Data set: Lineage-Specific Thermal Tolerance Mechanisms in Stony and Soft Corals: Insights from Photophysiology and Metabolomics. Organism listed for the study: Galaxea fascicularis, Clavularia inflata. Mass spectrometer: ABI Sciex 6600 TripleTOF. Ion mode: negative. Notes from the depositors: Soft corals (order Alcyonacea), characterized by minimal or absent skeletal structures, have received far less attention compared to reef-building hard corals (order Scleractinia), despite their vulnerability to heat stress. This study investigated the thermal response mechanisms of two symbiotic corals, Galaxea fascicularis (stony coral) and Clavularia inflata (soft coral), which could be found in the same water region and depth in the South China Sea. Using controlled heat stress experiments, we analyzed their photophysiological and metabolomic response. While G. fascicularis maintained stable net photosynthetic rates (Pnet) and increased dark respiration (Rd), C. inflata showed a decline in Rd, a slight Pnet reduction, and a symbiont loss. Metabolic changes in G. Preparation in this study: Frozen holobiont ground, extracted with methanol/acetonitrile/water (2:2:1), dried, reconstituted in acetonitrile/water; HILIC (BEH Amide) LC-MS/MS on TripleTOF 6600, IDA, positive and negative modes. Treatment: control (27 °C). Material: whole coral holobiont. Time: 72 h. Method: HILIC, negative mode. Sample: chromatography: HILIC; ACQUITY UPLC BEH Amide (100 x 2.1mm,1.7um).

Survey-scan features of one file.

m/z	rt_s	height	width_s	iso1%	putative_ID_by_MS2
385.257	38	3.8e5	3	22
333.206	38	3.3e5	3	21	C20H29O4-
853.506	38	3.1e5	3	52
347.257	38	3.0e5	2	21
319.226	38	2.9e5	3	-
325.200	38	2.8e5	3	25
225.185	38	2.5e5	3	-
720.493	38	2.2e5	4	51
315.195	38	1.7e5	3	-
359.221	38	1.5e5	3	-
337.235	38	1.4e5	3	-
349.236	38	1.3e5	3	-
397.294	38	1.1e5	3	-
361.236	38	9.3e4	3	-
746.504	38	8.9e4	3	-
222.040	38	8.8e4	6	-
289.180	38	6.6e4	4	-
860.596	38	6.3e4	7	74
816.566	38	5.8e4	6	-
736.526	38	5.6e4	8	-
844.594	38	4.6e4	7	-
511.287	39	1.8e5	7	31
571.307	39	1.6e5	6	38
509.271	39	1.3e5	6	29
569.292	39	1.0e5	4	33
657.494	40	4.7e5	3	41
854.620	40	2.0e5	6	49
852.604	40	1.2e5	6	55
1017.572	40	6.1e4	3	63
850.589	40	6.1e4	5	51
671.508	40	5.5e4	3	41
826.589	41	4.8e5	6	56	C44H82NO7P [M+CH3COO]-
824.576	41	2.2e5	6	54	C46H83NO9P-
957.552	41	1.4e5	3	54
931.537	41	1.0e5	3	52
864.568	41	5.7e4	6	60	C48H83NO10P-
868.598	41	5.0e4	6	53
866.578	41	5.0e4	5	55
991.555	41	4.2e4	3	58
829.574	41	1.3e5	6	61
